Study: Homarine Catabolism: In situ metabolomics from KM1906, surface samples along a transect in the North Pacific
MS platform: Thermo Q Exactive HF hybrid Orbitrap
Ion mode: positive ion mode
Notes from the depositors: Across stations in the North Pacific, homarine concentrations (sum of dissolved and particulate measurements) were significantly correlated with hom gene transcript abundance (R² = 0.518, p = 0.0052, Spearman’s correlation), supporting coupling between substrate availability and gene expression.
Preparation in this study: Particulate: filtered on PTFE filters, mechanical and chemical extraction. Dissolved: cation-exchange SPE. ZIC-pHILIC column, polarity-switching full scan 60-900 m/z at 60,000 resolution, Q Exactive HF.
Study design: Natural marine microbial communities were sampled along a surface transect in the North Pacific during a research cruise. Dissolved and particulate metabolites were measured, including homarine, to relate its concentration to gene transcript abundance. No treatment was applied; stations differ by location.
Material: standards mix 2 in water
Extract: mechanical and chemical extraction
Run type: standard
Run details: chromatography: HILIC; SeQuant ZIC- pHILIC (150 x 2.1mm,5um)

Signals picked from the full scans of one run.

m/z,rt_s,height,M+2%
240.109,392,3.0e5,-
159.028,394,5.9e5,-
113.108,396,4.5e5,-
128.070,402,9.8e5,-
209.077,405,3.8e5,-
168.051,406,2.5e5,-
118.087,410,9.1e5,-
422.111,410,6.9e5,-
435.107,410,2.5e5,-
377.053,411,1.6e6,-
503.119,412,6.9e5,-
94.046,412,7.9e5,-
128.070,413,2.0e6,-
340.155,413,4.8e5,-
127.073,414,9.2e7,-
238.116,414,1.3e6,-
85.051,415,5.2e5,-
84.045,415,2.0e5,-
420.184,419,5.2e5,-
186.076,419,3.3e5,-
276.108,420,4.7e6,-
118.087,420,1.0e6,-
134.033,421,2.2e5,-
294.118,421,3.9e6,2
94.041,421,4.1e5,-
94.046,422,9.4e5,-
113.048,422,7.7e5,-
339.176,422,4.4e5,-
112.051,423,6.8e7,-
223.094,423,8.0e6,-
362.031,423,2.2e5,-
95.025,424,8.0e5,-
405.162,424,3.6e5,-
144.066,426,4.2e5,-
119.061,427,2.6e5,-
317.104,427,2.3e5,-
124.039,429,1.4e6,-
114.092,431,5.4e5,-
316.101,432,1.7e6,-
100.076,436,2.6e5,-
324.077,438,2.3e5,-
179.005,440,6.8e7,-
62.061,442,6.2e5,-
162.020,444,4.4e5,-
244.060,444,2.6e5,-
140.038,445,8.1e6,5
75.056,446,2.8e5,-
60.065,447,2.1e5,-
95.061,451,6.3e5,-
122.043,452,2.7e5,-
332.096,454,2.6e5,-
92.037,455,1.0e6,-
124.087,455,5.9e5,-
93.045,456,1.4e6,-
307.044,456,2.7e5,-
139.050,457,8.0e7,-
137.046,457,2.0e7,-
121.040,457,4.2e6,-
291.070,457,2.8e6,-
314.146,457,7.2e5,-
389.031,457,6.1e5,-
140.047,457,6.0e5,-
270.092,457,5.5e5,-
180.077,457,2.5e5,-
559.151,458,4.4e5,-
434.089,458,2.1e5,-
139.018,458,3.9e5,-
327.141,458,2.3e5,-
269.088,459,5.0e6,-
372.151,459,3.1e5,-
138.043,459,3.0e5,-
138.049,460,1.0e6,-
416.178,467,2.3e5,-
171.113,468,1.2e6,-
190.107,468,8.1e5,-
124.087,468,5.8e5,-
261.039,468,2.1e5,-
276.196,472,1.7e6,-
338.342,472,1.6e6,-
150.078,472,5.5e5,-
126.066,472,4.1e5,-
228.196,472,3.2e5,-
166.123,472,3.1e5,-
268.104,472,2.8e5,-
136.062,472,2.4e5,-
336.326,472,2.2e5,-
102.092,473,2.5e5,-
148.097,474,6.4e6,-
130.086,474,5.4e5,-
86.061,474,3.8e5,-
127.073,479,2.8e5,-
102.128,482,4.3e5,-
336.165,485,2.1e5,-
141.000,487,2.7e5,-
61.040,488,3.4e5,-
122.081,492,5.9e5,-
113.048,492,3.1e5,-
141.000,492,3.1e5,-
113.108,492,3.0e5,-
487.179,493,9.1e6,4
266.075,493,8.1e5,-
124.087,493,5.6e5,-
96.045,493,5.1e5,-
112.051,494,2.8e7,-
244.093,494,1.3e7,1
95.024,494,5.0e5,-
204.087,495,2.6e6,-
222.097,495,1.6e6,-
168.066,495,2.2e5,-
267.155,495,2.1e5,-
75.056,496,2.9e5,-
119.061,496,1.9e5,-
138.055,497,2.1e6,-
186.076,497,1.1e6,-
144.066,497,3.6e5,-
395.142,500,1.9e6,3
138.022,500,3.2e5,-
139.018,502,5.7e5,-
197.115,505,3.0e5,-
255.120,506,2.0e5,-
152.057,507,1.8e7,-
174.039,507,1.9e6,-
153.054,507,3.6e5,-
156.033,510,6.2e6,1
138.022,510,9.9e5,-
219.029,512,2.4e5,-
260.055,512,2.4e5,-
130.159,512,2.1e5,-
122.032,513,4.8e5,-
179.085,513,2.2e5,-
121.032,514,4.9e7,5
92.037,514,9.3e5,-
178.015,514,3.7e5,-
94.546,514,2.0e5,-
232.118,516,3.7e6,-
118.065,516,1.4e6,-
123.036,516,2.0e5,-
161.094,518,4.8e5,-
160.097,519,1.2e8,1
218.150,519,4.8e5,-
88.076,519,4.3e5,-
244.079,523,1.6e6,-
118.087,523,1.4e6,-
114.092,523,5.3e5,-
94.546,524,2.2e5,-
354.051,525,2.6e5,-
86.061,526,5.2e5,-
62.061,531,7.9e5,-
100.025,533,3.0e5,-
143.049,533,2.0e5,-
86.061,538,5.2e5,-
104.071,542,4.4e6,-
243.084,542,1.1e6,-
262.128,543,7.3e7,1
92.037,543,8.2e5,-
266.160,543,5.4e5,-
124.087,543,4.9e5,-
206.102,543,3.6e5,-
141.000,543,3.5e5,-
116.071,543,1.9e5,-
87.045,544,4.5e5,-
85.029,545,2.2e5,-
307.085,547,2.2e5,-
153.054,548,2.1e5,-
97.992,549,7.1e5,-
135.030,549,2.5e5,-
786.165,550,1.8e6,10
388.121,550,2.6e5,-
322.055,550,2.2e5,-
284.099,551,1.4e7,1
152.057,551,1.1e7,-
212.095,551,5.2e6,-
306.081,551,2.1e6,-
194.085,551,5.0e5,-
457.112,555,1.7e6,-
211.094,556,4.0e5,-
213.099,557,3.9e5,-
230.045,558,4.0e5,-
167.049,558,2.2e5,-
146.980,559,2.0e5,-
126.022,560,5.4e6,5
114.092,560,4.5e5,-
458.116,561,3.4e5,-
60.064,564,3.1e5,-
143.049,567,3.1e5,-
124.041,568,1.1e6,-
112.062,568,3.1e5,-
72.081,568,2.5e5,-
101.071,569,3.2e5,-
206.074,569,1.9e5,-
118.065,570,1.5e6,-
438.141,570,2.6e5,-
241.130,571,1.5e7,1
227.053,571,1.4e7,-
234.077,571,5.9e5,-
60.045,571,3.8e5,-
94.546,571,3.1e5,-
133.099,571,3.0e5,-
242.127,571,2.3e5,-
143.081,572,3.6e8,-
268.067,572,6.0e5,-
68.050,572,3.5e5,-
201.135,572,3.0e5,-
227.256,572,2.6e5,-
491.110,572,2.1e5,-
98.084,572,1.9e5,-
97.077,573,5.8e6,-
144.079,573,2.6e6,-
142.638,573,4.4e5,-
143.527,573,4.1e5,-
145.086,575,1.6e6,-
218.139,575,4.3e5,-
431.116,575,3.0e5,-
448.143,575,3.0e5,-
229.057,575,2.6e5,-
304.125,575,2.1e5,-
227.258,575,2.0e5,-
132.102,576,7.6e7,-
451.115,576,1.0e6,-
92.037,576,9.3e5,-
243.027,576,4.3e5,-
141.000,576,4.0e5,-
105.055,576,2.3e5,-
82.538,577,2.5e5,-
105.074,577,2.5e5,-
222.097,578,2.7e6,-
228.056,578,1.2e6,-
165.114,578,2.4e5,-
205.071,578,1.9e6,-
119.034,578,1.7e6,-
250.129,578,9.9e5,-
101.024,578,9.5e5,-
95.044,578,4.1e5,-
87.045,579,2.2e6,-
121.069,579,2.9e5,-
213.073,580,5.5e5,-
651.222,580,2.3e5,-
141.000,581,3.3e5,-
194.118,581,3.0e5,-
241.068,581,2.3e5,-
447.159,582,1.7e6,6
346.055,583,4.2e6,-
75.056,586,3.2e5,-
425.177,587,2.3e6,-
268.014,587,4.5e5,-
141.000,587,3.2e5,-
162.113,588,7.4e6,-
135.047,590,9.0e7,5
426.180,590,4.4e5,-
141.000,590,3.7e5,-
94.546,590,2.3e5,-
407.166,590,2.0e5,-
136.047,592,6.4e5,-
358.171,592,2.1e5,-
63.027,593,3.5e5,-
93.055,594,3.3e5,-
144.102,596,8.0e5,-
277.089,597,1.4e7,2
220.064,597,8.5e6,4
272.134,597,2.1e6,-
300.165,597,7.9e5,-
255.107,597,7.9e5,-
293.063,597,4.0e5,-
122.007,599,2.1e5,-
90.056,607,9.5e6,-
340.036,607,5.6e5,-
156.033,610,4.6e6,-
219.029,610,2.3e5,-
178.015,611,2.0e5,-
666.133,620,4.6e5,-
250.988,623,5.9e6,-
110.027,623,2.3e5,-
156.077,623,1.9e5,-
75.056,630,2.9e5,-
95.044,630,3.1e5,-
110.027,639,7.3e5,-
230.102,653,3.2e5,-
181.069,654,2.9e5,-
117.055,655,5.7e5,-
179.074,657,6.1e6,-
61.040,658,4.2e5,-
94.546,659,2.7e5,-
95.044,661,3.2e5,-
140.037,664,2.0e5,-
148.060,665,3.9e6,-
159.076,666,1.2e7,-
88.040,666,4.7e5,-
112.062,666,2.1e5,-
203.115,669,2.3e5,-
348.070,670,9.5e5,-
110.072,670,3.5e5,-
210.087,670,2.7e5,-
227.114,671,7.1e6,-
95.044,673,3.3e5,-
158.118,677,2.9e5,-
332.562,678,2.2e5,-
664.117,681,1.1e6,-
154.017,682,4.6e5,-
123.055,685,2.8e5,-
140.038,686,1.7e6,5
207.105,686,6.2e5,-
90.055,689,5.6e6,-
340.036,690,1.9e5,-
95.044,690,3.6e5,-
75.056,690,2.8e5,-
203.115,690,2.1e5,-
61.040,694,3.8e5,-
122.007,696,3.1e5,-
95.044,700,3.3e5,-
146.118,701,3.0e7,-
87.045,703,2.8e6,-
75.056,709,3.0e5,-
239.021,714,2.3e5,-
75.056,718,2.8e5,-
62.061,719,9.5e5,-
95.044,722,3.4e5,-
82.538,724,2.5e5,-
222.022,726,2.8e5,-
560.079,731,9.5e5,-
241.067,731,2.5e5,-
223.056,732,2.1e6,15
177.051,732,4.8e5,-
263.036,732,4.2e5,-
300.056,732,2.3e5,-
367.094,733,2.2e6,-
182.030,733,9.0e5,-
205.046,733,3.9e5,15
198.007,733,3.1e5,-
173.021,733,2.2e5,-
200.040,734,4.9e5,-
239.034,734,2.6e5,-
60.064,737,4.3e5,-
170.012,738,5.1e5,-
204.087,740,1.9e5,-
193.089,742,7.4e6,4
131.070,742,2.0e6,-
365.106,742,1.6e6,-
608.089,742,9.5e5,-
625.116,742,2.4e5,-
630.057,742,2.1e5,28
98.985,743,3.5e5,-
360.150,747,1.9e6,3
325.113,747,1.9e5,-
406.120,748,2.8e5,-
223.075,755,8.0e5,-
92.037,769,5.6e5,-
324.129,776,6.9e5,-
205.071,776,5.1e5,-
307.102,776,2.6e5,-
352.160,777,3.6e5,-
103.039,777,2.3e5,-
85.029,777,3.1e5,-
83.061,781,6.1e5,-
95.044,782,4.1e5,-
61.040,787,4.4e5,-
140.004,788,3.3e5,-
82.538,791,3.1e5,-
75.056,793,3.1e5,-
60.045,794,3.6e5,-
584.089,796,7.7e5,5
405.010,799,4.6e5,-
95.044,799,4.0e5,-
292.984,799,3.4e5,-
589.031,799,2.4e5,-
83.061,807,5.3e5,-
364.065,815,4.6e5,-
61.040,815,4.1e5,-
82.538,815,3.1e5,-
104.071,820,6.0e5,-
92.037,822,5.9e5,-
83.061,823,5.4e5,-
744.083,826,5.2e5,-
82.538,826,3.3e5,-
104.071,830,5.8e5,-
114.092,830,5.0e5,-
102.034,830,2.2e5,-
123.055,832,3.2e5,-
62.061,834,7.6e5,-
104.071,835,6.1e5,-
100.113,841,3.8e5,-
104.071,845,6.1e5,-
95.044,846,4.1e5,-
691.103,847,1.0e6,-
613.160,850,5.0e5,-
244.024,851,3.4e5,18
202.997,853,4.0e5,-
62.061,856,6.5e5,-
92.037,856,5.2e5,-
166.046,858,8.6e5,-
112.062,859,2.3e5,-
82.538,862,3.6e5,-
95.044,864,4.5e5,-
62.061,865,7.1e5,-
94.546,865,3.8e5,-
104.071,878,5.1e5,-
60.045,881,4.4e5,-
95.044,882,4.0e5,-
126.041,883,2.0e5,-
102.022,884,2.9e5,-
75.056,885,3.7e5,-
